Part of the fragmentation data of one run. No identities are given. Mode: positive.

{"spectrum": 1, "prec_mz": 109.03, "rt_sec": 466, "mass_to_charge": [62.9901, 65.0059, 81.0004, 91.0213, 109.0321], "y": [999, 550, 22, 36, 404]}

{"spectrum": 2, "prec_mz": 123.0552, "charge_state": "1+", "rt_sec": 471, "mass_to_charge": [54.0343, 55.0179, 60.8993, 68.0496, 82.0286, 95.0601, 96.0443, 119.8845, 123.0548], "y": [215, 62, 14, 73, 16, 324, 69, 14, 999]}

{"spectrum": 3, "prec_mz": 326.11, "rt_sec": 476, "mass_to_charge": [62.9293, 123.0535, 124.9724, 151.0624, 152.0321, 165.0305, 169.0581, 187.8831, 188.0469, 189.8823, 278.8128, 279.8178, 294.8242, 302.8340, 309.0877, 326.1129], "y": [73, 130, 34, 43, 77, 39, 51, 151, 43, 198, 176, 80, 40, 49, 285, 999]}

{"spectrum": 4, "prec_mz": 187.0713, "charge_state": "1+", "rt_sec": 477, "mass_to_charge": [54.0342, 62.9293, 68.0500, 69.0335, 70.0649, 81.0449, 82.0525, 83.0607, 84.0447, 86.0597, 87.0441, 95.0601, 96.0685, 97.0758, 121.9667, 123.0549, 125.0706, 128.0699, 141.0656, 146.0804, 169.0602, 187.0723], "y": [42, 45, 65, 18, 44, 102, 11, 15, 109, 383, 15, 430, 494, 485, 33, 357, 509, 10, 999, 11, 593, 753]}

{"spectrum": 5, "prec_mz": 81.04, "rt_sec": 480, "mass_to_charge": [53.9977, 54.0343], "y": [364, 999]}

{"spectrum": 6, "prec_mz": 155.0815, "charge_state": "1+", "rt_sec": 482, "mass_to_charge": [54.0342, 68.0496, 70.0287, 95.0601, 96.0683, 109.0471, 109.0762, 111.0553, 114.0656, 114.0911, 137.0714, 155.0817], "y": [18, 59, 19, 999, 16, 38, 132, 12, 41, 62, 554, 199]}

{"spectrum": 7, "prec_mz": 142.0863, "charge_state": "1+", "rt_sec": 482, "mass_to_charge": [56.0499, 68.0497, 72.0804, 82.0652, 96.0809, 100.0755, 101.0790, 142.0865], "y": [126, 345, 13, 34, 278, 999, 16, 405]}

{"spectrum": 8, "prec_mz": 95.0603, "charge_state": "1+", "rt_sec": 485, "mass_to_charge": [53.9977, 54.0343, 68.0498, 95.0600], "y": [999, 639, 144, 662]}

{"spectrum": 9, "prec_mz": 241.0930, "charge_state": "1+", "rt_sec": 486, "mass_to_charge": [53.0026, 55.0295, 57.0337, 67.0180, 82.0398, 96.0558, 97.0285, 110.0345, 124.0513, 125.1077, 127.0615, 128.0451, 136.0498, 152.0463, 224.0673, 241.0928], "y": [31, 75, 92, 235, 30, 10, 39, 303, 12, 15, 122, 999, 36, 27, 31, 10]}

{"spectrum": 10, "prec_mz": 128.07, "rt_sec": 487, "mass_to_charge": [57.0448, 82.0653, 86.0598, 98.9867], "y": [999, 343, 512, 29]}

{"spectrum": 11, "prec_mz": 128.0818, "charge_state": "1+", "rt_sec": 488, "mass_to_charge": [57.0452, 67.0419, 82.0653, 86.0597, 128.0822], "y": [330, 5, 102, 139, 999]}

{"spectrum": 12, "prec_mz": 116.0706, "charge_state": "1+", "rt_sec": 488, "mass_to_charge": [53.0026, 53.0389, 55.0184, 55.0544, 57.0340, 58.0290, 69.0334, 70.0650, 71.0492, 72.0444, 72.0810, 75.0548, 98.0601, 98.0969, 116.0710], "y": [11, 16, 297, 130, 10, 14, 25, 269, 11, 67, 18, 46, 804, 11, 999]}

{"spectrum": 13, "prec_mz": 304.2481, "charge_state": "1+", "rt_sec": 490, "mass_to_charge": [53.0027, 55.0544, 69.0700, 71.0491, 83.0858, 84.0444, 103.0545, 111.1164, 130.0656, 147.0768, 199.1685], "y": [64, 95, 721, 13, 11, 35, 29, 999, 299, 22, 112]}

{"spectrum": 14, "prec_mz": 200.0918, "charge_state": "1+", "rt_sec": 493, "mass_to_charge": [55.0546, 69.0699, 70.0654, 70.0732, 80.0491, 94.0657, 108.0442, 108.0804, 112.1207, 113.0795, 123.0677, 126.0552, 136.0755, 137.0837, 138.0555, 152.0712, 156.0648, 157.0682, 164.0694, 172.0925, 182.0806, 200.0914], "y": [31, 75, 67, 27, 67, 69, 26, 69, 73, 31, 28, 999, 166, 89, 30, 35, 33, 90, 30, 186, 96, 361]}

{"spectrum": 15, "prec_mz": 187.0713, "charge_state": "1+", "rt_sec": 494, "mass_to_charge": [54.0341, 56.0497, 62.9293, 68.0496, 69.0334, 70.0654, 81.0446, 84.0445, 86.0603, 87.0443, 95.0600, 96.0683, 97.0756, 121.9666, 123.0548, 125.0705, 128.0712, 141.0655, 146.0804, 169.0601, 187.0722], "y": [22, 12, 31, 25, 32, 18, 32, 35, 999, 38, 181, 241, 199, 24, 139, 203, 30, 430, 63, 219, 391]}

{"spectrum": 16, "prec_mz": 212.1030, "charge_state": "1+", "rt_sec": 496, "mass_to_charge": [58.0656, 59.0493, 68.0496, 72.0811, 81.0446, 83.0606, 88.0753, 90.0912, 95.0600, 96.0683, 97.0756, 109.0763, 123.0107, 124.0866, 125.0718, 136.0874, 153.0665, 166.0994, 168.0700, 168.1134, 170.0921, 171.0774], "y": [293, 50, 166, 206, 54, 53, 49, 145, 314, 521, 59, 999, 237, 152, 73, 246, 114, 54, 68, 95, 108, 80]}

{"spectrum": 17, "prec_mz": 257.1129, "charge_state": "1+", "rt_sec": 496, "mass_to_charge": [53.0390, 54.0342, 55.0178, 56.0497, 69.0334, 80.0492, 81.0571, 82.0653, 85.0285, 96.0444, 97.0285, 98.0601, 108.0443, 109.0525, 111.0553, 121.0280, 125.0706, 126.0782, 149.0228, 212.0958, 240.0874, 257.1134], "y": [136, 14, 39, 24, 38, 252, 32, 190, 34, 54, 14, 27, 665, 53, 24, 14, 672, 32, 81, 78, 240, 999]}

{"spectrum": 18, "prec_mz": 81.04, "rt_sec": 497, "mass_to_charge": [53.9977, 54.0343, 67.0502], "y": [363, 999, 21]}

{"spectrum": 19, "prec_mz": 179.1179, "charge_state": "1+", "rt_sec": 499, "mass_to_charge": [59.0493, 60.0447, 92.0497, 93.0572, 103.0546, 106.0650, 114.9688, 115.0542, 117.0569, 118.0653, 120.0814, 130.0655, 131.0732, 132.0807, 162.1158, 179.1178], "y": [19, 19, 20, 27, 21, 25, 20, 90, 602, 23, 24, 855, 32, 912, 23, 999]}

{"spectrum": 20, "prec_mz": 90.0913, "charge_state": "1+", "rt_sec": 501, "mass_to_charge": [56.0497, 57.0573, 70.0649, 72.0810, 90.0912], "y": [12, 11, 104, 999, 457]}

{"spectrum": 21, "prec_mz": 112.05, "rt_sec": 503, "mass_to_charge": [54.0342, 68.0496, 95.0239, 95.0600, 112.0510], "y": [13, 61, 72, 999, 138]}

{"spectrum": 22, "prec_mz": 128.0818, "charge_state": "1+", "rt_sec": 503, "mass_to_charge": [57.0452, 82.0653, 86.0598, 128.0822], "y": [298, 203, 311, 999]}

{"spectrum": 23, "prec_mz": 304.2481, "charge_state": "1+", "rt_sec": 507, "mass_to_charge": [53.0027, 55.0544, 67.0544, 69.0700, 71.0491, 83.0851, 111.1164, 199.1684], "y": [66, 124, 12, 831, 12, 14, 999, 127]}

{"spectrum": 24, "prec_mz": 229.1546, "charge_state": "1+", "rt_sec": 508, "mass_to_charge": [58.0656, 59.0730, 60.0811, 68.0491, 70.0651, 96.0810, 97.0883, 98.0601, 114.0554, 114.0911, 116.0710, 124.0749, 142.0866, 170.0801, 229.1532], "y": [74, 22, 45, 23, 618, 78, 7, 8, 50, 23, 9, 22, 255, 8, 999]}

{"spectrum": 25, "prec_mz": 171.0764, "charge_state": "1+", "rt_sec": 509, "mass_to_charge": [54.0342, 68.0498, 81.0447, 95.0602, 96.0685, 97.0758, 125.0706, 125.1072, 153.0668, 171.0774], "y": [11, 55, 51, 382, 805, 178, 496, 46, 17, 999]}

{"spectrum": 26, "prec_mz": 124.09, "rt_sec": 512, "mass_to_charge": [83.0598, 96.0442, 124.0867], "y": [155, 117, 999]}

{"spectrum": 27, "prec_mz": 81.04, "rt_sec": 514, "mass_to_charge": [53.9978, 54.0343], "y": [419, 999]}

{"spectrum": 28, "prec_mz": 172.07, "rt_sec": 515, "mass_to_charge": [54.0342, 55.0376, 62.9293, 68.0498, 69.0532, 81.0447, 82.0482, 95.0600, 96.0639, 96.0684, 97.0657, 97.0718, 98.0730, 98.0792, 107.9505, 125.0715, 126.0742, 126.1106, 154.0704], "y": [25, 15, 14, 49, 44, 10, 44, 196, 401, 376, 132, 999, 30, 185, 14, 119, 667, 65, 29]}

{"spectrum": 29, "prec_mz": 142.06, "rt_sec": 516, "mass_to_charge": [54.0342, 55.0372, 68.0498, 69.0531, 95.0601, 96.0576, 96.0637, 97.0719, 124.0593], "y": [21, 17, 34, 49, 220, 138, 999, 165, 26]}

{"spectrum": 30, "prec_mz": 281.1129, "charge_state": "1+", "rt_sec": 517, "mass_to_charge": [53.0390, 56.0499, 79.0540, 83.0600, 84.0445, 95.0495, 101.0714, 107.0489, 114.0668, 129.0655, 130.0501, 135.0439, 147.0767, 152.0712, 240.0240], "y": [49, 67, 56, 87, 848, 11, 43, 681, 10, 135, 999, 20, 121, 146, 11]}

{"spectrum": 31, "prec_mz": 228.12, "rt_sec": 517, "mass_to_charge": [70.0650, 86.0711, 87.0749, 114.0657, 115.0624, 115.0694, 166.0974], "y": [31, 32, 14, 999, 134, 772, 21]}

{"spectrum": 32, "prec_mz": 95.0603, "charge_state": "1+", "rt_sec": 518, "mass_to_charge": [53.9978, 54.0343, 68.0497, 69.9949, 95.0601], "y": [783, 663, 320, 12, 999]}

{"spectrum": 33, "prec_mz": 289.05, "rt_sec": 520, "mass_to_charge": [62.9294, 71.0599, 77.9481, 112.0509, 114.0656, 122.9615, 123.9816, 125.0704, 128.0712, 151.9769, 166.0039, 175.9877, 193.9982, 217.0139, 235.1989, 289.0476], "y": [417, 15, 14, 70, 79, 172, 109, 22, 13, 29, 19, 55, 999, 111, 16, 750]}

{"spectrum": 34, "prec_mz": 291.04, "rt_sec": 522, "mass_to_charge": [64.9274, 70.0649, 71.0605, 111.9644, 112.0499, 123.9648, 124.9605, 125.9802, 153.9761, 154.0486, 177.9888, 195.9968, 219.0131, 246.0977, 291.0431], "y": [490, 19, 22, 21, 27, 23, 147, 97, 36, 18, 62, 999, 117, 25, 620]}

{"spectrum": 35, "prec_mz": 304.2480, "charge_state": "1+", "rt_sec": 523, "mass_to_charge": [53.0026, 55.0547, 69.0699, 71.0491, 83.0858, 85.0285, 111.1173, 128.9528, 199.1705], "y": [75, 144, 881, 17, 24, 14, 999, 13, 131]}

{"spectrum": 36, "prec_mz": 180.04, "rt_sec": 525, "mass_to_charge": [53.0389, 56.9651, 62.9814, 97.9910, 105.0334, 116.0022, 139.0500], "y": [24, 999, 18, 75, 102, 135, 42]}

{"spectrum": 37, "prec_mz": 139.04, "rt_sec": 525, "mass_to_charge": [56.9652, 57.0336, 61.0107, 65.0059, 75.0443, 79.0411, 95.0362, 106.0287, 111.0552, 116.0010, 121.0317, 121.0393, 139.0407], "y": [999, 171, 43, 301, 31, 26, 25, 55, 33, 37, 214, 41, 45]}

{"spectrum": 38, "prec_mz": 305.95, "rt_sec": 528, "mass_to_charge": [56.9651, 62.9293, 69.0699, 111.1175, 112.0510, 113.0590, 121.9667, 122.9618, 123.9819, 151.9770, 175.9901, 184.1346, 187.8826, 193.9979, 207.1085, 210.8998, 217.0139, 264.9198, 265.0753, 282.9330, 283.0826, 305.9467], "y": [18, 504, 19, 20, 67, 23, 20, 138, 34, 16, 34, 16, 402, 923, 17, 27, 69, 62, 70, 999, 19, 159]}

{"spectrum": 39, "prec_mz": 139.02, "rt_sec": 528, "mass_to_charge": [56.9651, 57.0336, 61.0108, 62.9899, 65.0059, 75.0443, 102.0049, 111.0919, 121.0318], "y": [999, 154, 35, 35, 259, 45, 28, 32, 177]}

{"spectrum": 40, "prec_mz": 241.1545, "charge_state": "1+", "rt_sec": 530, "mass_to_charge": [53.0389, 58.0656, 68.0496, 70.0651, 72.0810, 84.0810, 98.0960, 126.0554, 128.1070, 168.1031, 196.0959, 241.1532], "y": [6, 298, 5, 45, 6, 133, 14, 7, 25, 9, 44, 999]}

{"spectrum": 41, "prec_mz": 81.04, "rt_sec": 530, "mass_to_charge": [53.9978, 54.0343], "y": [382, 999]}

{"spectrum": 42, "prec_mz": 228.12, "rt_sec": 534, "mass_to_charge": [86.0711, 87.0749, 114.0668, 115.0623, 115.0695], "y": [32, 18, 999, 124, 732]}

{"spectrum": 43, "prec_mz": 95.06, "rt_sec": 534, "mass_to_charge": [53.9977, 54.0343, 56.9854, 58.9440, 67.0288, 68.0496, 75.9885, 95.0600], "y": [999, 633, 19, 23, 37, 49, 23, 258]}

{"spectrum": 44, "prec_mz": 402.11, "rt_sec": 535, "mass_to_charge": [62.9293, 70.0287, 104.9507, 112.0509, 114.0668, 121.9666, 122.9615, 123.9818, 136.9771, 151.9769, 166.0040, 175.9878, 193.9980, 217.0137, 272.8217, 289.0474, 289.0804], "y": [367, 11, 11, 53, 12, 22, 125, 80, 14, 17, 13, 18, 804, 66, 13, 999, 27]}

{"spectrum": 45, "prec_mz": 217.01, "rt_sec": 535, "mass_to_charge": [62.9294, 71.0605, 72.0809, 109.9666, 112.0511, 121.9666, 122.9616, 123.9818, 151.9768, 166.0039, 175.9870, 193.9981, 217.0138], "y": [444, 22, 19, 23, 48, 16, 136, 72, 29, 18, 28, 999, 159]}

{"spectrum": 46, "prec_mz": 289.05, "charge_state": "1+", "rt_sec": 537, "mass_to_charge": [62.9293, 71.0607, 109.9666, 112.0509, 114.0667, 115.0695, 121.9666, 122.9614, 123.9819, 136.0480, 136.9771, 141.0657, 151.9764, 166.0035, 175.9885, 193.9981, 217.0137, 227.1265, 229.1530, 230.1602, 249.1054, 289.0475], "y": [333, 26, 18, 48, 999, 48, 17, 125, 63, 28, 17, 21, 24, 20, 26, 678, 79, 55, 94, 19, 16, 391]}

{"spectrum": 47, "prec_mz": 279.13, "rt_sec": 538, "mass_to_charge": [67.0288, 69.0449, 79.0293, 94.0397, 96.0557, 107.0237, 114.0658, 124.0499, 142.0607, 149.0229, 149.0454, 166.0729, 167.0557], "y": [11, 18, 19, 12, 12, 28, 100, 121, 46, 16, 38, 999, 259]}

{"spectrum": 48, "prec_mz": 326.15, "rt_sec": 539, "mass_to_charge": [55.0294, 69.0448, 96.0558, 114.0656, 124.0509, 130.0501, 142.0607, 149.0453, 151.0993, 167.0556, 194.1029, 212.0951, 213.0986], "y": [12, 28, 17, 11, 160, 15, 26, 10, 11, 116, 999, 60, 84]}

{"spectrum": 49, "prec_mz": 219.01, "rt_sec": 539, "mass_to_charge": [64.9273, 71.0605, 84.0443, 93.9533, 111.9643, 112.0498, 123.9648, 124.9601, 125.9800, 138.9754, 153.9742, 168.0017, 177.9864, 195.9966, 219.0131], "y": [502, 18, 10, 11, 13, 41, 23, 128, 70, 13, 18, 13, 18, 999, 154]}

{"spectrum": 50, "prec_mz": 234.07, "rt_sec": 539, "mass_to_charge": [56.9650, 62.9293, 67.0507, 87.9844, 153.8963, 169.8719, 170.0232, 187.8828, 188.0345, 192.1255, 200.0781, 210.8994], "y": [27, 425, 18, 17, 18, 45, 24, 999, 48, 23, 20, 716]}

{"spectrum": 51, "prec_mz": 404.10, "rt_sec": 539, "mass_to_charge": [64.9273, 93.9231, 112.0509, 114.0667, 124.9591, 125.9801, 138.9754, 177.9864, 193.9982, 195.9967, 219.0135, 291.0431, 313.6729], "y": [444, 30, 50, 34, 167, 52, 25, 32, 38, 900, 67, 999, 28]}

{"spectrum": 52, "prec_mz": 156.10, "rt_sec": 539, "mass_to_charge": [86.0710, 87.0748, 104.0821, 105.0854, 114.0666, 115.0635, 115.0694], "y": [33, 33, 23, 17, 576, 172, 999]}

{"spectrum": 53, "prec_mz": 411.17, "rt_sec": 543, "mass_to_charge": [67.0289, 109.0514, 110.0344, 121.0507, 128.0451, 149.0455, 153.0415, 166.0729, 167.0558, 298.1114], "y": [30, 23, 16, 23, 29, 36, 102, 999, 242, 18]}

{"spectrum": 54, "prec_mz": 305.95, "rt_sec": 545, "mass_to_charge": [56.9650, 62.9294, 69.0699, 70.0732, 71.0605, 111.1174, 112.0498, 114.0668, 121.9654, 122.9617, 123.9818, 175.9877, 187.8827, 188.0345, 193.9979, 210.8997, 217.0140, 264.9196, 265.0710, 282.9330, 283.0824, 305.9467], "y": [39, 548, 19, 25, 18, 18, 32, 35, 21, 165, 75, 29, 375, 69, 818, 23, 110, 62, 35, 999, 28, 105]}

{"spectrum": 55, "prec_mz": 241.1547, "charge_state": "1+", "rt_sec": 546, "mass_to_charge": [57.0336, 58.0656, 70.0651, 72.0809, 75.0436, 84.0810, 98.0962, 128.1072, 168.1030, 171.1134, 196.0963, 241.1530], "y": [6, 270, 54, 7, 8, 132, 22, 36, 7, 6, 41, 999]}

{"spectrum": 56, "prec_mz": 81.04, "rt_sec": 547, "mass_to_charge": [50.9392, 53.9977, 54.0343], "y": [18, 380, 999]}

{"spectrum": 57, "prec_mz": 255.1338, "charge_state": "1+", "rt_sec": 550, "mass_to_charge": [56.0497, 67.0544, 82.0652, 84.0809, 94.0650, 96.0809, 110.0597, 118.0653, 120.0814, 123.0547, 132.0810, 133.0887, 134.0963, 143.0732, 146.0971, 148.1123, 158.0964, 163.1228, 175.1229, 176.1075, 219.1151, 237.1232], "y": [81, 90, 116, 324, 229, 35, 36, 70, 91, 40, 130, 136, 98, 49, 29, 882, 138, 37, 999, 87, 41, 38]}

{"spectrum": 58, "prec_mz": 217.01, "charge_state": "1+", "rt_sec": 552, "mass_to_charge": [57.0451, 62.9294, 71.0605, 84.0809, 109.0768, 109.9666, 112.0509, 121.9667, 122.9616, 123.9818, 136.9772, 151.9769, 166.0040, 175.9878, 193.9981, 199.1073, 217.0138], "y": [10, 442, 14, 12, 44, 23, 32, 13, 118, 75, 12, 13, 15, 38, 999, 27, 180]}

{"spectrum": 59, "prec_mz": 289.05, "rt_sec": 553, "mass_to_charge": [62.9290, 71.0605, 85.0285, 91.9116, 91.9559, 109.9667, 112.0510, 114.0659, 121.9654, 122.9618, 123.9819, 151.9770, 166.0041, 175.9879, 193.9983, 217.0138, 225.7629, 277.0680, 289.0478], "y": [327, 14, 17, 11, 13, 14, 43, 715, 22, 168, 66, 13, 14, 40, 999, 115, 13, 11, 548]}

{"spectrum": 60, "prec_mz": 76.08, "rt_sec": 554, "mass_to_charge": [58.0654, 59.0734], "y": [999, 598]}

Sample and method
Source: Homo sapiens
Mass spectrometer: Q Exactive
Preparation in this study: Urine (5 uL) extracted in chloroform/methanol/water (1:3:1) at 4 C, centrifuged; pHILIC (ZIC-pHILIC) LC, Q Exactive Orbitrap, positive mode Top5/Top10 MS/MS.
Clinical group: resistant hypertension patients
Method: pHILIC, Q Exactive, positive mode MS/MS
Extract: chloroform/methanol/water (1:3:1)
Smoking: NonSmoker
Material: urine
Study: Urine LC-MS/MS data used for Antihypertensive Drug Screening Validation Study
